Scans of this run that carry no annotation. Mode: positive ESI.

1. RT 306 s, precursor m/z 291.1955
[55.0549 672]
[67.0549 684]
[81.0704 1262]
[93.0703 810]
[97.1017 764]
[107.0858 795]
[119.0857 960]
[131.0857 604]
[145.1010 848]
[291.1953 9999]

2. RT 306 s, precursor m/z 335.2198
[67.0548 4609]
[81.0703 5883]
[93.0702 3818]
[95.0858 5141]
[107.0859 2844]
[109.1015 2710]
[119.0857 1971]
[121.1012 3095]
[135.1169 2634]
[335.2190 9999]

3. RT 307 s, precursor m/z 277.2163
[67.0548 4365]
[79.0546 5141]
[81.0703 6035]
[93.0702 9999]
[95.0858 4748]
[107.0857 7328]
[121.1012 5912]
[135.1167 7138]
[137.0596 7519]
[277.2161 3593]

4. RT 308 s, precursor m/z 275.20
[81.0704 3767]
[93.0702 3842]
[95.0859 3379]
[105.0702 5580]
[119.0857 4831]
[133.1012 6161]
[145.1012 3447]
[147.1168 5532]
[159.1167 3816]
[275.2005 9999]

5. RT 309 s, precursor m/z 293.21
[121.1015 2210]
[145.1013 3061]
[159.1171 3640]
[173.0963 1369]
[177.1277 1738]
[187.1484 5175]
[205.1588 2213]
[215.1433 9999]
[233.1538 6205]
[251.1642 1532]

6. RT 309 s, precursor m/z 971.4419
[175.1120 512]
[193.1227 463]
[215.1433 1048]
[233.1539 1484]
[257.1149 496]
[315.1570 3413]
[375.1784 9999]
[376.1816 1047]
[437.1942 1914]
[497.2153 555]

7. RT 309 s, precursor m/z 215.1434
[119.0855 1437]
[131.0854 2248]
[145.1010 6030]
[157.1009 2136]
[159.0804 1390]
[159.1166 9916]
[173.0959 3335]
[187.1479 8280]
[197.1321 2030]
[215.1427 9999]

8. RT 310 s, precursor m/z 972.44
[193.1221 630]
[215.1427 1148]
[233.1533 1612]
[315.1561 3632]
[316.1594 841]
[375.1774 9999]
[376.1806 2895]
[437.1928 1700]
[438.1966 690]
[497.2146 521]

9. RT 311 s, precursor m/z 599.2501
[103.0547 1883]
[131.0494 9999]
[132.0527 1401]

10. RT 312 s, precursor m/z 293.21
[121.1012 1809]
[145.1011 2788]
[159.1168 3235]
[177.1274 1401]
[187.1480 4292]
[205.1587 2001]
[215.1429 8822]
[233.1535 4648]
[251.1640 1326]
[293.2107 9999]

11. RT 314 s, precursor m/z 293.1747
[107.0861 1793]
[121.1016 2424]
[145.1015 5302]
[159.1172 4162]
[173.0966 2355]
[187.1485 5297]
[191.1070 1886]
[205.1598 2435]
[215.1434 9999]
[233.1540 6244]

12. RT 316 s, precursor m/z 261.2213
[79.0548 4655]
[81.0704 7450]
[93.0703 9999]
[95.0860 6450]
[107.0859 8505]
[121.1014 8193]
[135.1169 7206]
[149.1325 6352]
[243.2108 5995]
[261.2212 6630]

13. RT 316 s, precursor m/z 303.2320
[95.0860 9999]
[107.0860 7533]
[109.1015 5600]
[111.0806 4995]
[119.0858 5190]
[121.1012 6972]
[133.1011 5253]
[139.1118 8129]
[285.2213 8129]
[303.2320 6948]

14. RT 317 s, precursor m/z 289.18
[55.0186 5175]
[91.0547 3794]
[93.0703 3654]
[97.0652 9999]
[119.0858 3969]
[137.0961 4001]
[139.0754 3286]
[149.0962 3986]
[165.0910 4533]
[289.1802 5722]

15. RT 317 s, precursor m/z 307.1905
[55.0186 3540]
[97.0652 9999]
[109.0652 2910]
[119.0858 3047]
[137.0964 2986]
[139.0754 3137]
[149.0962 2912]
[165.0912 5468]
[261.1851 2241]
[289.1798 4231]

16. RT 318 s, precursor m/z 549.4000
[55.0550 7387]
[64.0548 7226]
[69.0706 7289]
[81.0704 9667]
[95.0860 9872]
[145.1012 7577]
[173.0962 9218]
[195.1169 9145]
[209.1325 9999]
[235.1485 7577]

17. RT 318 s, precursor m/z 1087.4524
[203.1431 757]
[213.1273 567]
[231.1380 1589]
[313.1412 873]
[373.1624 3413]
[433.1837 1870]
[435.1785 774]
[495.1995 9999]
[496.2031 1301]
[555.2209 1488]

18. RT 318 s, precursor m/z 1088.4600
[203.1432 1036]
[231.1380 1833]
[313.1413 1130]
[373.1624 3925]
[374.1659 1028]
[433.1838 1960]
[435.1788 858]
[495.1996 9999]
[496.2029 3942]
[555.2212 1472]

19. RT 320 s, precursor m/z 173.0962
[105.0701 1053]
[117.0700 1620]
[131.0855 2968]
[143.0855 1045]
[144.0567 1088]
[145.0647 4421]
[145.1011 4990]
[155.0854 1427]
[158.0725 1998]
[173.0960 9999]

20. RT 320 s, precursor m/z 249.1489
[69.0706 9999]
[93.0704 2319]
[107.0859 1682]
[119.0858 1756]
[147.0806 2014]
[175.1483 1649]
[185.1328 2995]
[203.1433 3562]
[231.1386 1644]
[249.1482 1766]

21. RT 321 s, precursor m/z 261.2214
[79.0548 4824]
[81.0704 5912]
[93.0703 9999]
[95.0859 6752]
[107.0858 8764]
[121.1013 7719]
[133.1012 4628]
[135.1169 5947]
[203.1794 5800]
[243.2108 5146]

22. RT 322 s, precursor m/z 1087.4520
[203.1430 900]
[213.1275 617]
[231.1378 1656]
[313.1408 913]
[373.1620 3257]
[433.1833 1797]
[435.1779 782]
[495.1990 9999]
[496.2023 1318]
[555.2205 1693]

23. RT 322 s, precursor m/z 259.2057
[105.0702 4873]
[119.0857 5712]
[131.0856 4377]
[133.1012 6269]
[145.1012 6259]
[147.1168 5341]
[159.1168 9999]
[173.1325 7192]
[185.1324 4438]
[259.2056 4897]

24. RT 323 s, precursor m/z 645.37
[174.9901 4748]
[185.0105 4687]
[189.0055 9999]
[199.0263 3713]
[203.0209 4233]
[211.0260 2372]
[215.0211 2925]
[329.1195 2339]
[331.1362 2766]
[333.1357 6659]

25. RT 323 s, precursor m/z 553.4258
[67.0551 6005]
[81.0706 9579]
[95.0861 9999]
[119.0860 5771]
[133.1014 6508]
[145.1013 6669]
[157.1015 5375]
[159.1172 5742]
[171.1171 5532]
[185.1325 5771]

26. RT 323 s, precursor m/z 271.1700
[67.0550 1216]
[81.0706 1147]
[128.0625 1196]
[129.0704 2184]
[131.0859 1048]
[143.0859 9999]
[145.0652 2019]
[157.1016 1786]
[159.0808 1963]
[271.1699 6396]

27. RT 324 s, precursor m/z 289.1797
[55.0550 4650]
[79.0548 5888]
[81.0705 4145]
[83.0861 5673]
[97.1016 8100]
[125.0963 5493]
[131.0856 4082]
[145.0649 6215]
[271.1697 5385]
[289.1803 9999]

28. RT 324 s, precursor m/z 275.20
[81.0704 3823]
[91.0546 3911]
[93.0703 2685]
[95.0859 3474]
[105.0702 7016]
[119.0857 7216]
[133.1012 7865]
[145.1013 2868]
[147.1167 6386]
[275.2005 9999]

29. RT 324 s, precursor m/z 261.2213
[79.0548 4519]
[81.0704 6240]
[93.0704 9999]
[95.0860 5248]
[107.0859 7553]
[121.1014 7050]
[135.1169 5693]
[147.1169 4763]
[203.1795 4658]
[243.2109 5117]

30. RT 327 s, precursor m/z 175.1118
[105.0702 1112]
[119.0857 1317]
[121.0650 648]
[133.0649 658]
[133.1012 897]
[147.0805 1154]
[147.1168 827]
[157.1011 1201]
[160.0882 1098]
[175.1117 9999]

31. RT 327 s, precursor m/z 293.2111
[81.0704 4089]
[107.0858 5336]
[119.0856 3332]
[121.1012 6078]
[145.1012 3942]
[159.1168 4087]
[187.1480 3525]
[215.1429 6865]
[233.1536 5751]
[293.2109 9999]

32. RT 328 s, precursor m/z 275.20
[81.0703 3549]
[91.0546 4323]
[105.0701 7182]
[107.0857 2871]
[119.0856 6611]
[133.1011 9301]
[145.1010 4328]
[147.1167 8217]
[159.1166 3156]
[275.2003 9999]

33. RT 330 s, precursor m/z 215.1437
[131.0860 1708]
[145.1015 5170]
[157.1017 2282]
[159.0810 1299]
[159.1172 4772]
[173.0966 2912]
[173.1328 1205]
[187.1486 4802]
[197.1329 1747]
[215.1436 9999]

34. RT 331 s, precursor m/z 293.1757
[81.0706 2585]
[95.0861 2464]
[121.1016 3896]
[133.1016 2347]
[145.1015 3535]
[159.1172 4253]
[187.1484 5458]
[205.1590 2566]
[215.1435 9999]
[233.1542 5634]

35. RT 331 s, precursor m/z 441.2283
[95.0862 1559]
[99.0810 1313]
[107.0860 1467]
[109.1018 1450]
[131.0495 9999]
[147.1170 1648]
[157.1014 1888]
[175.1121 3672]
[193.1227 5185]
[233.1541 1505]

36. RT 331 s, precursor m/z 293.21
[81.0704 2925]
[107.0857 2453]
[121.1014 4001]
[145.1013 3928]
[159.1170 4306]
[187.1482 4472]
[205.1587 2656]
[215.1432 9999]
[233.1537 6020]
[293.2108 2839]

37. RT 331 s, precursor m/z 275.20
[81.0705 4323]
[91.0547 4145]
[93.0703 3078]
[95.0860 2964]
[105.0703 8329]
[119.0858 6962]
[133.1013 9999]
[145.1012 3471]
[147.1170 6054]
[275.2008 8041]

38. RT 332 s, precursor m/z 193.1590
[93.0703 4108]
[95.0496 3474]
[107.0859 4677]
[109.0651 9999]
[119.0858 4128]
[123.1171 3091]
[133.1013 3974]
[135.1169 9447]
[175.1482 7133]
[193.1588 8832]

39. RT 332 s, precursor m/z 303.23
[95.0860 7475]
[107.0859 4118]
[109.1015 6601]
[119.0859 4143]
[121.0650 9272]
[121.1015 5170]
[135.1169 7529]
[173.1325 9999]
[285.2208 4668]
[303.2315 6733]

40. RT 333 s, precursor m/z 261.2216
[93.0703 6367]
[95.0860 8481]
[107.0859 6132]
[119.0858 5234]
[121.1014 9999]
[135.1169 6152]
[147.1169 6523]
[175.1482 7753]
[203.1795 5790]
[243.2108 5732]

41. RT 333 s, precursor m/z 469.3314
[95.0858 1285]
[107.0857 1300]
[109.1015 1454]
[121.1012 1473]
[125.0597 1334]
[139.0753 2052]
[149.1325 2224]
[189.1271 1300]
[215.1431 2235]
[233.1535 9999]

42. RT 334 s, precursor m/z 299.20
[173.0961 5458]
[185.0960 1588]
[187.1117 4411]
[199.1115 3318]
[201.1272 2153]
[211.1116 5629]
[213.1272 9999]
[225.1272 2632]
[281.1899 3193]
[299.2005 1610]

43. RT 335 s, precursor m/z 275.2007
[79.0547 4453]
[81.0703 5590]
[91.0546 4904]
[105.0701 8974]
[107.0857 5912]
[119.0856 9452]
[133.1011 9369]
[147.1167 7299]
[149.0959 7753]
[275.2002 9999]

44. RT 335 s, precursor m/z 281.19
[81.0703 3008]
[95.0858 6015]
[109.1013 4541]
[173.0959 4318]
[187.1114 3457]
[197.0957 3029]
[211.1115 9999]
[225.1271 6215]
[239.1426 3444]
[281.1898 7123]

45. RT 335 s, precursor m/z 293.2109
[55.0549 6606]
[67.0548 7489]
[81.0703 8988]
[83.0859 9018]
[93.0702 7157]
[97.0650 9999]
[107.0857 6933]
[121.1012 6821]
[149.0959 6708]
[151.1115 8656]

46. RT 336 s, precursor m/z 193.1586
[93.0702 3174]
[95.0495 2790]
[107.0858 4006]
[109.0650 9999]
[119.0856 3064]
[123.1169 2776]
[133.1011 3134]
[135.1167 5707]
[175.1480 6669]
[193.1586 7377]

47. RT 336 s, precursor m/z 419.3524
[81.0703 3220]
[85.0652 9999]
[95.0859 4433]
[107.0858 3571]
[121.1013 3396]
[135.1167 3742]
[163.1480 3056]
[189.1636 5659]
[207.1742 7333]
[401.3412 3308]

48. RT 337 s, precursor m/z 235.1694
[57.0706 3193]
[81.0704 581]
[93.0703 742]
[95.0859 607]
[107.0859 641]
[121.1013 458]
[133.1013 449]
[159.1167 387]
[179.1066 4467]
[235.1692 9999]

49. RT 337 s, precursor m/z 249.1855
[69.0706 1871]
[95.0861 3095]
[107.0860 1568]
[109.1017 1493]
[133.1015 1680]
[153.0913 2583]
[193.1227 2895]
[203.1799 3757]
[231.1747 1741]
[249.1854 9999]

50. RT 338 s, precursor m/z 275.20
[81.0705 4992]
[91.0547 4751]
[93.0704 3789]
[105.0703 7616]
[107.0859 4123]
[119.0859 8315]
[133.1014 9999]
[145.1013 4028]
[147.1169 6620]
[275.2008 9745]

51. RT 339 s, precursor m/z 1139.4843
[131.0494 1134]
[203.1432 811]
[231.1382 1391]
[313.1413 947]
[373.1626 2990]
[433.1837 1372]
[461.1935 897]
[521.2153 9999]
[522.2190 1401]
[581.2363 1114]

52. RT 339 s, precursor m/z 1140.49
[131.0493 1374]
[203.1432 947]
[231.1380 1736]
[313.1411 970]
[373.1623 3401]
[433.1835 1477]
[461.1937 947]
[521.2151 9999]
[522.2184 4194]
[581.2366 989]

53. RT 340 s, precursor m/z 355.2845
[67.0549 5566]
[69.0706 4846]
[81.0704 9730]
[83.0861 4504]
[95.0860 9999]
[107.0858 3425]
[109.1015 6635]
[121.1014 5092]
[123.1170 3693]
[245.2266 3232]

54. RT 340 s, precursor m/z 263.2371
[67.0549 6454]
[81.0704 9843]
[93.0703 2705]
[95.0860 9999]
[109.1015 6264]
[121.1014 2502]
[123.1171 2715]
[133.1013 3327]
[147.1168 2220]
[263.2369 2293]

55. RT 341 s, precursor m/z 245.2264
[81.0704 5600]
[93.0703 4904]
[95.0859 6513]
[119.0857 5161]
[121.1013 7236]
[133.1012 8105]
[147.1168 5820]
[161.1324 9506]
[175.1480 5146]
[245.2263 9999]

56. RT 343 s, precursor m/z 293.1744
[121.1014 6943]
[145.1013 7426]
[157.1013 8935]
[159.1170 4477]
[175.1118 5737]
[187.1482 5776]
[191.1071 4377]
[205.1590 3960]
[215.1433 9867]
[233.1538 9999]

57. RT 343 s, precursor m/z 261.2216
[81.0704 8588]
[93.0703 9672]
[95.0859 8066]
[107.0858 8036]
[121.1013 8915]
[135.1168 7177]
[147.1168 5483]
[161.1325 5107]
[243.2106 9999]
[261.2213 5585]

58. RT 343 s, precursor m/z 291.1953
[81.0704 583]
[97.0652 608]
[119.0858 492]
[145.1015 427]
[147.0804 610]
[161.0959 663]
[203.1432 413]
[249.1485 1576]
[273.1848 1499]
[291.1953 9999]

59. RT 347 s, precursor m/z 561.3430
[161.0574 1124]
[203.1041 1610]
[229.1201 9999]
[243.1353 986]
[245.1148 1304]
[261.1457 2341]
[329.1723 1244]
[379.2239 1178]
[395.2552 1236]
[397.2345 2812]

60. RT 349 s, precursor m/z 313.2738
[57.0343 3022]
[57.0706 9999]
[67.0549 1564]
[69.0705 1695]
[71.0862 7328]
[81.0704 2983]
[83.0861 2220]
[85.1017 4453]
[95.0860 3842]
[109.1015 1816]

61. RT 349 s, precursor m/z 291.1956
[81.0704 1082]
[93.0703 1009]
[95.0859 895]
[119.0859 1066]
[147.0806 1203]
[161.0962 1149]
[203.1432 1323]
[249.1481 1765]
[273.1847 1618]
[291.1953 9999]

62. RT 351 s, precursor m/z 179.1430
[67.0548 8163]
[79.0547 5922]
[81.0704 9999]
[83.0496 3776]
[91.0546 4570]
[93.0703 4794]
[95.0859 9057]
[97.0651 4126]
[119.0857 4536]
[179.1430 8407]

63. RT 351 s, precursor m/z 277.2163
[67.0549 3332]
[71.0862 3764]
[79.0548 4843]
[81.0705 5790]
[93.0703 9999]
[95.0860 4565]
[107.0859 7836]
[121.1014 6313]
[135.1169 7509]
[277.2162 3039]

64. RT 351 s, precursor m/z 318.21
[81.0704 1065]
[93.0704 654]
[95.0858 982]
[128.8721 509]
[145.1012 876]
[225.1590 676]
[318.2118 9999]

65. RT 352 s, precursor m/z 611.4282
[64.0584 2145]
[64.0614 295]
[317.2087 8129]
[318.2084 616]
[335.2067 9999]
[336.2094 1742]
[353.2175 1918]

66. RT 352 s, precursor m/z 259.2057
[105.0701 4148]
[117.0700 2519]
[131.0855 2461]
[133.1011 2274]
[143.0854 2489]
[145.1010 2632]
[147.1167 2683]
[161.1322 2627]
[189.1273 9999]
[259.2053 4838]

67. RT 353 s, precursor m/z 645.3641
[174.9899 2063]
[185.0102 2176]
[189.0052 4306]
[229.0362 1903]
[237.0782 4751]
[253.0733 3022]
[255.0887 4045]
[349.1461 2534]
[350.1497 2229]
[351.1464 9999]

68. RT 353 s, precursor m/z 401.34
[81.0704 3928]
[95.0859 7665]
[107.0858 5185]
[109.1015 6259]
[121.1013 7738]
[123.1169 4751]
[135.1168 9999]
[147.1169 3864]
[149.1325 4021]
[191.1794 4865]

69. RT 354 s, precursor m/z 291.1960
[55.0550 6762]
[81.0705 5371]
[83.0862 9999]
[93.0704 5288]
[99.0446 7441]
[109.0653 7363]
[119.0858 4758]
[149.0962 5751]
[191.1069 7382]
[291.1949 7509]

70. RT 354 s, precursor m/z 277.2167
[67.0549 3147]
[79.0548 4365]
[81.0704 4926]
[93.0703 9999]
[95.0859 3935]
[107.0859 7192]
[121.1014 5717]
[135.1169 5942]
[149.1325 2392]
[277.2162 2010]

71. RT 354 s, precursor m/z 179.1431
[67.0549 8144]
[79.0548 5561]
[81.0704 9999]
[83.0497 3830]
[91.0546 4113]
[93.0703 4831]
[95.0860 9286]
[97.0652 3952]
[119.0858 4912]
[179.1431 8720]

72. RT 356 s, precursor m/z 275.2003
[93.0701 2418]
[95.0857 1481]
[107.0856 1837]
[111.0805 2445]
[121.1011 1921]
[135.0802 1744]
[135.1165 1610]
[171.1164 1327]
[191.1426 9999]
[192.1460 2372]

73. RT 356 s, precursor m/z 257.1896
[157.1008 3361]
[159.1165 2700]
[171.1165 4311]
[183.1165 2649]
[199.1478 8207]
[201.1271 2539]
[213.1633 3552]
[215.1788 4536]
[239.1791 2668]
[257.1895 9999]

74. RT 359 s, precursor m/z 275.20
[63.9184 1318]
[67.0548 1345]
[93.0702 1356]
[107.0493 1683]
[111.0807 2373]
[133.1011 1413]
[135.0805 1405]
[163.1114 2051]
[191.1429 9999]
[275.2002 3022]

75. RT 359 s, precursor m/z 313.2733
[57.0342 2934]
[57.0706 9999]
[67.0548 1319]
[69.0705 1460]
[71.0861 7343]
[81.0704 2210]
[83.0860 2192]
[85.1016 4475]
[95.0859 3479]
[109.1014 1816]

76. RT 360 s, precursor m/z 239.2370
[55.0550 1267]
[57.0706 9999]
[67.0549 2812]
[69.0705 1781]
[71.0862 6132]
[81.0704 3396]
[83.0861 1874]
[85.1017 2761]
[95.0860 5029]
[109.1015 1643]

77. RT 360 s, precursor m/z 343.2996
[81.0704 7470]
[95.0859 9999]
[107.0858 4511]
[109.1014 6742]
[121.1014 5214]
[123.1169 5493]
[135.1168 4606]
[137.1325 5068]
[149.1324 3735]
[325.2888 2842]

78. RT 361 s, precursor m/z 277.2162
[67.0550 7558]
[69.0706 6454]
[79.0549 6459]
[81.0342 6952]
[81.0705 7323]
[93.0704 9999]
[95.0497 5898]
[95.0860 4099]
[107.0860 6015]
[277.2168 5395]

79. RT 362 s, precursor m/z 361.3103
[81.0705 6205]
[95.0859 9999]
[107.0861 5483]
[109.1015 8393]
[119.0858 4021]
[121.1014 6347]
[123.1172 4770]
[135.1171 6201]
[147.1168 4033]
[191.1791 4123]

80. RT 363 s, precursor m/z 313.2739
[57.0343 3386]
[57.0707 9999]
[69.0705 1777]
[71.0862 7978]
[81.0705 2383]
[83.0862 2480]
[85.1018 5082]
[95.0860 4006]
[109.1016 2031]
[313.2747 1380]

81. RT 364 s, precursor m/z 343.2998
[81.0703 6301]
[95.0859 9999]
[107.0858 4585]
[109.1013 6109]
[121.1013 4546]
[123.1169 4251]
[133.1012 3035]
[135.1167 4660]
[137.1325 4137]
[149.1321 3205]

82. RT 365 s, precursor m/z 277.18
[67.0549 1643]
[69.0706 1565]
[79.0548 1902]
[81.0705 2751]
[93.0704 3525]
[95.0860 1446]
[107.0860 2066]
[121.1015 1673]
[135.1169 1374]
[137.0598 9999]

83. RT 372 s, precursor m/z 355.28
[67.0549 5829]
[69.0705 4692]
[81.0704 9999]
[83.0861 4294]
[93.0702 3652]
[95.0859 9486]
[107.0859 3808]
[109.1014 6279]
[121.1014 5078]
[133.1012 3672]

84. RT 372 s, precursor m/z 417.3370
[95.0859 9218]
[107.0858 6127]
[109.1015 8466]
[121.1014 7475]
[123.1170 7367]
[135.1169 7006]
[149.1325 9125]
[163.1482 8559]
[191.1795 9999]
[203.1797 3764]

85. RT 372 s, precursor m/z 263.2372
[67.0549 5878]
[81.0704 9525]
[93.0703 2210]
[95.0859 9999]
[109.1015 6376]
[121.1014 2600]
[123.1170 2612]
[133.1013 2355]
[245.2262 2325]
[263.2367 2333]

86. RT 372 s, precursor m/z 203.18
[81.0704 2051]
[95.0859 5136]
[105.0702 2224]
[107.0858 2971]
[109.1014 3711]
[119.0857 2163]
[133.1013 2583]
[147.1168 4653]
[161.1324 2041]
[203.1794 9999]

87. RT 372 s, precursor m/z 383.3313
[81.0704 6191]
[95.0859 9999]
[107.0858 6010]
[109.1014 6113]
[119.0857 7436]
[121.1013 7153]
[135.1168 5336]
[149.1324 5693]
[161.1324 6738]
[191.1792 5454]

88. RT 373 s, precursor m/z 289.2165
[81.0704 5873]
[95.0860 5556]
[105.0703 7997]
[119.0858 9999]
[131.0857 3867]
[133.1013 7363]
[145.1012 4277]
[147.1169 8324]
[159.1169 4160]
[289.2160 4123]

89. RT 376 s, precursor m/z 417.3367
[81.0705 5063]
[95.0860 8764]
[107.0860 5620]
[109.1015 7006]
[121.1015 8202]
[123.1171 9335]
[135.1170 6772]
[149.1327 7426]
[163.1484 7060]
[191.1796 9999]

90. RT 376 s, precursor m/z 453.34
[81.0704 7211]
[95.0861 9999]
[107.0860 9896]
[109.1017 7978]
[121.1015 8969]
[133.1015 7992]
[145.1014 6723]
[147.1171 6674]
[157.1013 8017]
[175.1120 9452]

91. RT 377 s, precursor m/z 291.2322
[67.0549 3051]
[79.0548 5307]
[81.0704 5615]
[93.0703 9999]
[95.0860 4633]
[107.0859 7704]
[119.0858 2483]
[121.1014 6674]
[135.1170 8222]
[149.1326 4853]

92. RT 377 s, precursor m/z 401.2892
[57.0707 9999]
[67.0549 2363]
[69.0706 2693]
[71.0862 8774]
[81.0705 5146]
[83.0861 3469]
[85.1018 5912]
[95.0860 8808]
[97.0289 8251]
[109.1016 5092]

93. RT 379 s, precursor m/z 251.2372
[57.0342 3689]
[57.0706 3125]
[67.0549 3491]
[69.0705 2585]
[71.0862 2729]
[81.0704 5932]
[95.0860 9999]
[109.1015 4284]
[121.1014 1666]
[169.1587 4782]

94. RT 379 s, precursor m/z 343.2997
[81.0704 7421]
[95.0860 9999]
[107.0859 5058]
[109.1015 7309]
[121.1013 5346]
[123.1170 5859]
[133.1012 3247]
[135.1169 5029]
[137.1326 5205]
[149.1325 3313]

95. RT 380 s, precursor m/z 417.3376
[81.0704 5156]
[95.0859 9999]
[107.0858 6313]
[109.1014 6611]
[121.1013 7577]
[135.1169 9198]
[147.1168 5151]
[149.1326 5395]
[163.1482 5000]
[191.1794 5283]

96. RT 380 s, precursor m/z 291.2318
[67.0549 2695]
[79.0548 4780]
[81.0705 5097]
[93.0704 9999]
[95.0860 3986]
[107.0859 7470]
[109.1015 2380]
[121.1014 6879]
[135.1170 7934]
[149.1326 4035]

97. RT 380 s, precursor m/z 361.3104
[81.0704 5126]
[95.0860 9999]
[107.0859 5312]
[109.1016 8871]
[121.1015 6078]
[123.1170 4809]
[135.1169 6928]
[163.1480 3925]
[189.1638 4699]
[191.1798 4033]

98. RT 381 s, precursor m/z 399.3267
[95.0861 7685]
[109.1016 5200]
[121.1015 5351]
[135.1170 7553]
[147.1169 4389]
[177.1276 9584]
[191.1432 4409]
[191.1797 8227]
[381.3160 9999]
[399.3261 6845]

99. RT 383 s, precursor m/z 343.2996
[81.0705 6313]
[95.0860 9999]
[107.0859 3842]
[109.1015 6562]
[121.1016 4077]
[123.1169 5048]
[133.1013 3161]
[135.1170 4106]
[137.1326 4746]
[149.1327 4113]

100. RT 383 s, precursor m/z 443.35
[95.0858 8759]
[107.0858 5400]
[109.1014 9428]
[121.1012 5541]
[135.1168 7363]
[161.1325 4946]
[189.1636 5732]
[203.1431 5029]
[203.1791 6347]
[443.3514 9999]

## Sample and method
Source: Euphorbiaceae
Instrument: Q-Exactive Plus
Preparation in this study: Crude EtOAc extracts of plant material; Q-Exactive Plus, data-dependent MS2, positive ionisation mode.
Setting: New Caledonia
Material: plant crude extract
Method: Q-Exactive Plus, ddMS2, positive mode
Extract: ethyl acetate
Study: New Caledonian Euphorbiaceae part1
Repository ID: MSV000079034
